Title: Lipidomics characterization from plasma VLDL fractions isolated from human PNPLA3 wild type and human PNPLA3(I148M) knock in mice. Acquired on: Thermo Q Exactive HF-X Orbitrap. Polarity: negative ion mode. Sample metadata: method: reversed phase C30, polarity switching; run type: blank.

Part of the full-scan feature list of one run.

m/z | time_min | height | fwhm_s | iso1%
840.9458 | 12.30 | 9.5e4 | 11 | -
492.8562 | 12.31 | 8.8e4 | 24 | -
248.7755 | 12.33 | 9.1e4 | 11 | -
537.5261 | 12.33 | 8.6e4 | 19 | -
243.0605 | 12.34 | 9.1e4 | 31 | -
222.8782 | 12.36 | 2.6e5 | 10 | -
220.8774 | 12.36 | 1.8e5 | 6 | -
299.9192 | 12.36 | 1.4e5 | 21 | -
250.9808 | 12.36 | 1.3e5 | 25 | -
215.8682 | 12.39 | 2.3e5 | 7 | -
207.9309 | 12.39 | 2.2e5 | 8 | -
303.9140 | 12.39 | 1.9e5 | 10 | -
317.9655 | 12.39 | 1.7e5 | 6 | -
216.8795 | 12.39 | 1.6e5 | 8 | -
219.8784 | 12.39 | 1.6e5 | 8 | -
352.8543 | 12.39 | 1.5e5 | 6 | -
232.9319 | 12.39 | 1.4e5 | 42 | -
221.8788 | 12.39 | 1.3e5 | 7 | -
227.8939 | 12.39 | 1.3e5 | 7 | -
217.8652 | 12.39 | 1.2e5 | 6 | -
550.9452 | 12.39 | 1.1e5 | 111 | -
224.8798 | 12.39 | 1.1e5 | 6 | -
218.8778 | 12.39 | 9.8e4 | 5 | -
267.0679 | 12.40 | 9.7e4 | 27 | -
249.9639 | 12.42 | 1.5e5 | 16 | -
295.0361 | 12.42 | 8.9e4 | 15 | -
209.9264 | 12.42 | 8.4e4 | 8 | -
228.0701 | 12.42 | 8.3e4 | 9 | -
455.1521 | 12.42 | 8.2e4 | 7 | -
345.9828 | 12.42 | 8.2e4 | 23 | -
1534.9586 | 12.43 | 8.9e4 | 50 | -
248.8300 | 12.48 | 1.3e5 | 62 | -
346.9972 | 12.48 | 1.0e5 | 7 | -
562.8749 | 12.48 | 9.2e4 | 37 | -
1333.9685 | 12.48 | 8.5e4 | 53 | -
770.9608 | 12.49 | 8.9e4 | 28 | -
756.9459 | 12.52 | 9.1e4 | 35 | -
743.5960 | 12.54 | 1.0e5 | 18 | -
920.9522 | 12.55 | 8.6e4 | 19 | -
484.9550 | 12.57 | 1.1e5 | 39 | -
239.1294 | 12.57 | 1.0e5 | 61 | -
259.9359 | 12.57 | 9.0e4 | 21 | -
247.7954 | 12.59 | 1.2e5 | 83 | -
242.1765 | 12.59 | 1.0e5 | 98 | -
443.1516 | 12.59 | 9.8e4 | 20 | -
658.8199 | 12.61 | 1.0e5 | 31 | -
330.1120 | 12.61 | 8.6e4 | 26 | -
1966.9327 | 12.61 | 8.4e4 | 9 | -
249.9638 | 12.62 | 1.3e5 | 8 | -
762.6032 | 12.64 | 1.0e5 | 30 | -
644.9614 | 12.64 | 9.0e4 | 18 | -
553.5021 | 12.65 | 9.7e4 | 7 | -
652.8290 | 12.67 | 1.2e5 | 104 | -
1667.9610 | 12.70 | 1.3e5 | 76 | -
249.1194 | 12.70 | 1.1e5 | 41 | -
1767.9509 | 12.71 | 1.2e5 | 12 | -
346.9974 | 12.71 | 9.3e4 | 27 | -
505.1147 | 12.74 | 8.4e4 | 4 | -
249.4393 | 12.77 | 1.0e5 | 30 | -
582.9091 | 12.77 | 1.0e5 | 26 | -
590.8981 | 12.77 | 8.6e4 | 12 | -
554.8736 | 12.79 | 1.5e5 | 11 | -
301.5252 | 12.79 | 8.9e4 | 14 | -
367.1350 | 12.79 | 8.3e4 | 5 | -
224.8495 | 12.80 | 1.4e5 | 10 | -
249.1167 | 12.80 | 1.1e5 | 9 | -
649.5535 | 12.81 | 2.3e5 | 25 | -
396.8916 | 12.81 | 1.1e5 | 89 | -
294.9538 | 12.81 | 1.1e5 | 25 | -
526.4743 | 12.81 | 9.2e4 | 7 | -
486.4235 | 12.83 | 1.0e5 | 9 | -
224.8543 | 12.84 | 1.6e5 | 29 | -
249.2127 | 12.84 | 1.5e5 | 31 | -
1834.9371 | 12.84 | 9.3e4 | 32 | -
230.0416 | 12.84 | 8.2e4 | 9 | -
248.7308 | 12.86 | 2.9e5 | 21 | -
249.9639 | 12.87 | 1.5e5 | 23 | -
777.6350 | 12.87 | 9.0e4 | 15 | -
401.0880 | 12.89 | 2.1e5 | 11 | -
209.0455 | 12.89 | 1.8e5 | 5 | -
610.8431 | 12.90 | 1.4e5 | 50 | -
350.8675 | 12.90 | 1.1e5 | 64 | -
384.0825 | 12.90 | 9.6e4 | 4 | -
455.1517 | 12.90 | 9.3e4 | 9 | -
267.0679 | 12.90 | 9.2e4 | 11 | -
650.5574 | 12.92 | 1.1e5 | 20 | -
372.1272 | 12.95 | 9.0e4 | 5 | -
710.6512 | 12.96 | 9.1e4 | 18 | -
224.8507 | 13.02 | 1.6e5 | 11 | -
644.9615 | 13.02 | 8.4e4 | 11 | -
550.8806 | 13.03 | 1.0e5 | 18 | -
304.9144 | 13.05 | 1.2e5 | 168 | -
1534.9568 | 13.05 | 8.8e4 | 17 | -
335.0521 | 13.05 | 8.6e4 | 12 | -
250.1597 | 13.06 | 1.2e5 | 67 | -
313.0722 | 13.06 | 9.5e4 | 9 | -
770.9611 | 13.08 | 1.0e5 | 18 | -
335.9930 | 13.08 | 1.0e5 | 18 | -
534.9321 | 13.08 | 9.1e4 | 25 | -
642.8074 | 13.08 | 9.0e4 | 83 | -
